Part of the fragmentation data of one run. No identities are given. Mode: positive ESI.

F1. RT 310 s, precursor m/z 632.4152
{"Mz": [159.122,337.256,345.147,355.265,356.271,373.275,410.264,411.225,429.233,446.281,446.784,447.247,448.249,465.256,466.263,536.237,537.242,632.413], "intensity": [78,81,91,487,169,160,101,86,117,82,76,419,120,186,75,332,164,999]}

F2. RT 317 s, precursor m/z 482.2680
{"Mz": [86.103,132.085,158.102,160.082,169.139,176.111,177.115,188.148,245.170,279.174,289.195,290.198,317.184,335.193,336.196,353.204,354.206], "intensity": [65,51,112,45,56,318,56,140,74,44,284,98,190,999,157,589,97]}

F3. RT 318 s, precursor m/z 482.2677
{"Mz": [86.103,158.102,169.139,176.112,188.148,241.156,245.168,289.195,317.184,335.193,336.196,353.203,354.206], "intensity": [45,115,45,198,88,40,42,147,253,999,174,773,147]}

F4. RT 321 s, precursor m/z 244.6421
{"Mz": [97.973,105.075,107.091,119.090,131.091,145.104,147.123,157.105,159.122,169.075,170.084,177.088,196.097,203.064,206.117,215.126,224.128,233.136], "intensity": [291,400,385,258,279,215,228,246,244,287,409,210,222,223,385,264,999,317]}

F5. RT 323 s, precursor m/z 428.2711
{"Mz": [85.034,133.107,145.106,147.122,159.121,161.137,213.169,227.183,245.157,247.174,254.206,261.188,355.266,356.269,357.271,373.277,411.224], "intensity": [52,64,56,86,77,53,115,50,94,60,42,46,999,290,48,121,84]}

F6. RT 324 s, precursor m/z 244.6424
{"Mz": [97.972,105.074,107.089,119.091,131.090,147.122,159.123,169.074,170.082,175.033,177.090,195.058,196.098,197.109,203.063,206.119,215.124,224.129], "intensity": [286,301,401,215,275,250,206,273,517,205,222,200,237,196,334,465,250,999]}

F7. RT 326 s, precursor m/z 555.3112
{"Mz": [85.034,119.092,122.031,130.092,131.076,144.108,164.042,183.071,189.169,203.184,274.115,277.093,333.210,454.305,455.314,456.321,457.329,555.314], "intensity": [148,66,66,149,152,55,67,107,68,57,54,53,209,152,434,100,94,999]}

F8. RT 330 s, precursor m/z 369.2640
{"Mz": [81.075,105.074,107.091,109.104,119.089,131.089,135.121,145.106,147.118,159.121,185.138,247.170,254.205,273.184,355.265,367.247,369.262], "intensity": [47,45,43,38,39,49,57,155,42,68,48,38,61,51,226,125,999]}

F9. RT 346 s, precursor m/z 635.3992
{"Mz": [536.238,537.243,563.380,564.381,565.384,635.400], "intensity": [53,15,188,61,12,999]}

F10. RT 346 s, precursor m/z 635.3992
{"Mz": [536.237,537.244,563.378,564.383,565.388,635.399], "intensity": [54,15,225,62,13,999]}

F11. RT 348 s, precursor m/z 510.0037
{"Mz": [121.104,143.089,165.091,221.136,373.011,396.230,413.308,431.245,432.247,447.239,449.259,465.252,467.265,489.304,506.770,507.291,508.323], "intensity": [589,571,478,999,534,559,478,943,472,589,968,807,639,478,924,484,527]}

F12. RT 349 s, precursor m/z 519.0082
{"Mz": [395.488,413.238,414.236,429.234,430.235,431.250,432.254,447.244,448.251,449.260,450.266,451.493,465.254,466.257,467.268,468.273,495.267,517.356], "intensity": [80,417,97,167,105,675,179,350,143,999,213,86,624,173,647,211,123,143]}

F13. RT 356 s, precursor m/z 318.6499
{"Mz": [105.077,109.109,119.089,133.106,145.107,159.126,202.023,210.048,222.012,228.059,238.043,246.010,254.041,256.055,264.022,282.033,283.034,300.040], "intensity": [152,80,104,88,99,119,98,136,218,76,294,159,124,198,392,999,123,140]}

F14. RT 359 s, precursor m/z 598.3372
{"Mz": [109.105,146.066,162.060,163.062,190.054,191.057,208.065,209.066,241.201,311.135,319.246,337.255,338.255,355.264,356.270,462.273,463.266], "intensity": [44,115,993,67,457,50,999,75,41,47,89,112,71,392,184,187,56]}

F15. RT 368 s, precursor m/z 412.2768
{"Mz": [105.076,107.090,109.106,119.091,121.108,133.106,135.123,147.120,161.138,175.154,209.157,215.185,247.173,261.189,275.202,357.280,358.283,395.228], "intensity": [109,120,118,101,111,181,229,128,260,168,104,165,187,101,97,999,236,197]}

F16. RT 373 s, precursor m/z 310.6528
{"Mz": [107.093,145.104,147.121,159.123,186.029,199.152,202.022,204.040,213.167,220.032,222.048,230.016,238.043,239.183,240.057,248.027,266.036,284.050], "intensity": [113,184,85,107,153,118,154,162,98,229,214,243,567,87,351,605,999,165]}

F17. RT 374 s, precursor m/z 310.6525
{"Mz": [105.076,107.091,119.092,145.106,147.121,184.011,186.028,202.022,204.037,220.032,222.048,230.016,238.042,240.058,248.027,266.038,267.043,284.046], "intensity": [105,76,75,137,72,82,106,177,108,286,278,168,356,279,551,999,101,106]}

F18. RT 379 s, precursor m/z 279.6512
{"Mz": [86.103,104.113,118.926,125.005,131.008,136.937,154.946,162.952,166.066,172.957,180.963,181.032,184.078,190.967,198.973,210.925,216.983,240.102], "intensity": [202,245,122,549,128,177,249,156,197,139,167,141,999,174,214,137,136,170]}

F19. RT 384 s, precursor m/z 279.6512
{"Mz": [86.103,104.113,112.996,118.925,125.005,131.006,136.936,139.035,149.017,154.948,162.952,172.956,180.962,184.078,190.966,198.970,216.983,228.983], "intensity": [199,558,209,95,281,152,228,118,126,206,151,180,245,999,146,314,212,124]}

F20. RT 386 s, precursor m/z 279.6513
{"Mz": [86.103,104.112,112.996,118.926,125.005,131.007,136.935,139.037,149.017,154.947,162.951,172.956,180.961,184.078,190.968,198.972,216.982,228.983], "intensity": [234,520,224,92,245,222,255,133,161,260,184,163,261,999,94,285,222,117]}

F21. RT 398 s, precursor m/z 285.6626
{"Mz": [86.102,104.112,112.996,131.006,136.936,149.019,154.948,162.952,172.959,180.961,184.078,190.966,198.968,210.973,216.985,228.986,240.141], "intensity": [137,212,214,338,274,164,145,100,179,157,999,114,185,101,128,129,97]}

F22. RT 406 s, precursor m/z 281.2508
{"Mz": [81.077,83.093,93.075,95.092,97.106,104.112,105.075,107.092,109.106,119.091,121.106,131.006,133.106,147.121,162.952,180.961,184.077,190.968], "intensity": [373,450,419,881,293,569,301,383,275,366,290,276,274,380,310,471,999,304]}

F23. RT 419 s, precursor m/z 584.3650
{"Mz": [131.075,259.144,537.338,548.350,548.857,549.360,581.445,584.365], "intensity": [93,28,26,227,130,87,32,999]}

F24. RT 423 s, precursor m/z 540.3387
{"Mz": [131.077,230.120,451.493,489.330,498.497,504.329,504.830,507.503,540.341], "intensity": [27,26,40,23,42,152,58,33,999]}

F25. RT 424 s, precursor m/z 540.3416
{"Mz": [117.096,386.478,395.488,442.486,451.495,477.267,498.506,504.330,504.833,505.337,507.496,511.341,540.341], "intensity": [27,41,28,49,53,21,46,84,67,38,36,28,999]}

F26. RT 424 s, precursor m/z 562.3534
{"Mz": [131.076,233.175,526.341,526.843,527.345,533.352,559.346,562.355], "intensity": [34,25,107,26,32,49,25,999]}

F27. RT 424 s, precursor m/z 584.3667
{"Mz": [548.358,548.861,555.367,584.365], "intensity": [98,108,53,999]}

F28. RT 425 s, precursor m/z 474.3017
{"Mz": [93.076,131.078,135.122,165.095,201.105,246.032,438.288,438.786,439.286,474.300], "intensity": [62,60,55,178,58,59,378,185,70,999]}

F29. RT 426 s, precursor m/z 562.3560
{"Mz": [526.337,526.851,559.332,562.354], "intensity": [67,47,57,999]}

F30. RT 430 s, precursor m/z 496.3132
{"Mz": [184.078,467.315,496.314], "intensity": [87,39,999]}

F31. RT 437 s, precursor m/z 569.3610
{"Mz": [117.096,131.075,142.940,165.095,175.137,533.352,533.852,540.356,540.856,569.362], "intensity": [31,18,16,39,38,43,42,31,16,999]}

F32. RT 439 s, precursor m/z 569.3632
{"Mz": [117.097,131.077,175.136,477.269,533.354,533.848,540.359,569.360], "intensity": [35,23,19,26,37,22,27,999]}

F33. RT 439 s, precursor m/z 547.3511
{"Mz": [175.137,184.077,317.161,375.206,433.251,487.283,511.339,511.836,518.337,523.331,545.377,547.349], "intensity": [24,50,18,23,17,28,55,19,19,36,21,999]}

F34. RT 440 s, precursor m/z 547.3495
{"Mz": [104.114,117.097,175.137,184.077,341.306,375.206,487.285,505.323,511.344,518.343,518.844,523.309,523.337,545.364,547.349], "intensity": [25,33,28,98,24,23,45,56,43,24,19,20,29,38,999]}

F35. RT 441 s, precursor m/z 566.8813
{"Mz": [533.365,563.364,564.386], "intensity": [999,756,856]}

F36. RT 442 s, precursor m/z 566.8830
{"Mz": [142.944,175.137,533.857,564.404], "intensity": [999,894,809,961]}

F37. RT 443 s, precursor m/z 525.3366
{"Mz": [104.112,184.077,341.309,496.325,506.356,525.337], "intensity": [85,582,66,53,54,999]}

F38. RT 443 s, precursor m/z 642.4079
{"Mz": [131.075,165.095,469.366,606.399,606.902,607.404,639.418,642.410], "intensity": [255,155,245,261,218,89,48,999]}

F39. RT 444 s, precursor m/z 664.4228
{"Mz": [131.076,628.411,628.920,629.420,661.392,664.423], "intensity": [172,153,160,76,46,999]}

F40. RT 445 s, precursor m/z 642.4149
{"Mz": [131.075,165.097,166.099,199.026,201.104,259.137,469.367,470.372,606.403,606.902,607.902,627.393,640.399,642.408], "intensity": [136,244,39,59,46,48,368,78,145,87,57,53,46,999]}

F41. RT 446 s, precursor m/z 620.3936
{"Mz": [103.080,131.077,195.005,540.007,584.391,584.890,585.385,617.402,620.395], "intensity": [35,93,30,69,190,135,54,31,999]}

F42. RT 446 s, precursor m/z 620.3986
{"Mz": [117.096,131.075,353.201,371.214,477.989,540.016,558.012,584.384,584.887,585.384,620.394], "intensity": [51,169,46,55,54,74,63,190,241,56,999]}

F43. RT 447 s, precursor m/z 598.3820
{"Mz": [103.081,117.097,131.075,562.366,562.877,563.367,598.382], "intensity": [36,35,125,163,141,32,999]}

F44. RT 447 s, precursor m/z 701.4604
{"Mz": [117.094,157.108,175.137,233.180,255.165,612.423,683.429,694.921,698.912,701.458], "intensity": [68,53,36,45,36,77,38,63,42,999]}

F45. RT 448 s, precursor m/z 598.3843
{"Mz": [117.096,131.075,175.139,462.274,562.377,562.868,563.376,595.372,598.383], "intensity": [24,50,26,29,58,82,26,27,999]}

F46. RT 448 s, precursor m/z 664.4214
{"Mz": [131.075,175.141,377.178,389.259,635.416,661.434,664.422], "intensity": [37,35,31,31,55,34,999]}

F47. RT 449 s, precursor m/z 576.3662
{"Mz": [103.081,117.096,131.077,175.136,230.121,433.244,540.357,540.856,541.366,573.363,576.371], "intensity": [57,44,62,60,70,44,152,90,64,66,999]}

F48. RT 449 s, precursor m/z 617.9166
{"Mz": [117.097,131.076,175.139,233.176,584.388,584.886,591.403,615.392], "intensity": [999,490,414,330,627,346,338,372]}

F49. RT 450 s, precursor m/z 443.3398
{"Mz": [107.090,121.106,161.139,165.095,203.185,443.336], "intensity": [66,48,67,182,59,999]}

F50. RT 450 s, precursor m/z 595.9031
{"Mz": [117.097,131.075,175.140,233.180,361.187,562.376,562.872,569.372,569.884], "intensity": [999,321,774,299,350,509,571,442,660]}

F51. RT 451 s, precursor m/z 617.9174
{"Mz": [103.047,117.096,175.137,347.166,405.220,463.252,477.992,504.321,540.006,584.382,591.385,591.892,614.417,614.915,615.387,616.337], "intensity": [545,999,882,852,643,686,490,539,784,754,496,472,748,552,484,839]}

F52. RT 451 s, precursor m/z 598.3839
{"Mz": [81.038,103.046,117.096,131.075,175.137,233.179,255.163,313.199,337.249,361.185,419.224,477.263,535.315,562.376,569.377,569.886,593.371,598.383], "intensity": [12,11,49,14,24,12,11,12,12,18,18,16,17,25,21,14,12,999]}

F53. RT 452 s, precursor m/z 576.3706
{"Mz": [115.046,117.097,131.074,233.179,276.067,491.285,505.327,540.357,547.366,547.868,565.265,573.357,574.367,576.370], "intensity": [18,44,25,20,19,22,19,40,21,18,18,19,17,999]}

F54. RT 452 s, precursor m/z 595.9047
{"Mz": [117.095,175.134,233.179,535.308,562.371,562.883,569.385,569.882,592.397,593.353], "intensity": [999,706,439,404,833,570,747,439,439,873]}

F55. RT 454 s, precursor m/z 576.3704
{"Mz": [103.046,115.081,117.096,233.182,276.065,317.161,375.199,540.359,573.359,576.369], "intensity": [31,17,44,18,21,19,22,21,22,999]}

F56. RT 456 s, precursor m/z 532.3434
{"Mz": [496.332,496.830,532.343], "intensity": [287,265,999]}

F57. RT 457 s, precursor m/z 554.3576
{"Mz": [89.067,184.077,525.352,525.847,554.356], "intensity": [36,31,43,34,999]}

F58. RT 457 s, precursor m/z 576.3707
{"Mz": [433.245,491.288,540.354,549.324,573.358,576.372], "intensity": [85,54,58,56,80,999]}

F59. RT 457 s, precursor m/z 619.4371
{"Mz": [131.074,540.013,619.440], "intensity": [65,80,999]}

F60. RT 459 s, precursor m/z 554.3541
{"Mz": [89.065,115.081,117.098,447.258,525.352,554.356], "intensity": [34,32,32,36,63,999]}

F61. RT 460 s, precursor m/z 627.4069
{"Mz": [117.097,131.075,335.191,591.390,591.900,592.392,598.410,627.402], "intensity": [57,114,55,90,68,37,35,999]}

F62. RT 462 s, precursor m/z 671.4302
{"Mz": [103.044,115.079,117.096,131.075,157.129,175.136,233.181,275.115,313.200,333.160,335.186,348.285,635.425,671.431], "intensity": [18,22,29,19,19,26,18,17,22,22,16,18,16,999]}

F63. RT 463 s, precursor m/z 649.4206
{"Mz": [87.051,103.045,115.084,117.097,175.136,233.177,289.130,291.218,371.245,389.252,405.206,521.299,613.402,620.419,621.430,637.381,649.416], "intensity": [14,30,15,25,23,18,13,14,13,15,16,14,16,21,14,16,999]}

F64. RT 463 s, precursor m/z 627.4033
{"Mz": [103.044,117.096,131.075,175.136,361.185,389.265,535.309,591.389,591.880,598.403,627.404], "intensity": [26,22,23,27,16,16,16,23,11,16,999]}

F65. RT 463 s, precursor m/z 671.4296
{"Mz": [103.043,117.095,175.139,391.192,449.236,565.321,635.892,642.427,642.934,671.428], "intensity": [27,58,20,28,24,22,25,43,23,999]}

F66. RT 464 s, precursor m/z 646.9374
{"Mz": [103.044,117.096,131.077,175.137,331.213,471.388,620.413,643.428,643.921], "intensity": [385,658,531,999,434,858,429,843,609]}

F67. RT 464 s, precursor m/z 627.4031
{"Mz": [117.097,157.110,175.138,233.184,255.157,303.143,313.203,331.216,361.192,419.224,477.269,535.303,563.374,591.403,593.350,598.407,598.906,627.404], "intensity": [43,15,14,17,14,24,17,11,27,23,19,11,10,11,15,31,21,999]}

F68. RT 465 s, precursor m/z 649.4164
{"Mz": [117.095,175.140,233.180,289.136,331.218,347.163,447.292,471.382,472.390,521.288,579.341,613.371,620.414,620.905,637.378,647.426,649.418], "intensity": [57,18,24,19,17,19,18,38,17,16,15,16,23,19,26,16,999]}

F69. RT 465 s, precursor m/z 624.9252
{"Mz": [115.080,117.095,175.134,313.201,361.189,419.218,477.270,535.307,540.009,591.886,593.348,594.360,598.403,598.904,621.429,621.918,622.030,623.037], "intensity": [90,164,104,66,84,78,113,81,206,77,124,64,86,110,87,66,999,178]}

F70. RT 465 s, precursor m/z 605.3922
{"Mz": [103.044,117.096,157.129,165.095,175.138,255.162,375.219,389.251,471.348,549.328,569.378,569.881,576.385,602.387,603.408,605.390], "intensity": [20,41,15,92,22,19,15,17,15,15,18,15,21,15,20,999]}

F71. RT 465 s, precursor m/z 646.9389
{"Mz": [117.096,405.207,463.255,471.386,620.423,620.910,643.427,643.929], "intensity": [700,329,333,904,506,380,999,878]}

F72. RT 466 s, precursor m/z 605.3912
{"Mz": [103.041,115.081,117.098,165.096,175.137,433.245,471.341,491.281,547.688,549.325,576.391,603.417,605.391], "intensity": [17,16,30,62,34,17,13,15,14,15,19,29,999]}

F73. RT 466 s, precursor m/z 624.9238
{"Mz": [103.045,117.097,118.102,131.078,175.136,233.181,289.946,477.986,540.011,598.897,621.421,621.915,622.031,622.375,623.032,623.375], "intensity": [81,111,60,56,113,69,81,69,146,77,166,144,999,64,186,67]}

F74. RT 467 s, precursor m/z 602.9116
{"Mz": [165.098,175.138,313.200,491.288,576.393,599.406,599.906], "intensity": [566,999,388,300,418,410,395]}

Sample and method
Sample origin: Mus musculus
Acquired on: impact
Preparation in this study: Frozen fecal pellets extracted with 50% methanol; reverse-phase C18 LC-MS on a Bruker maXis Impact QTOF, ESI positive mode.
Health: Chagas disease (infected)
Method: LC-MS C18 positive ESI, maXis Impact
Treatment: Trypanosoma cruzi infection (CL+Luc)
Latitude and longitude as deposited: 32.84 N, 117.26 W
Time: day 14 post-infection
Extract: 50% methanol
Infection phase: post
Material: feces
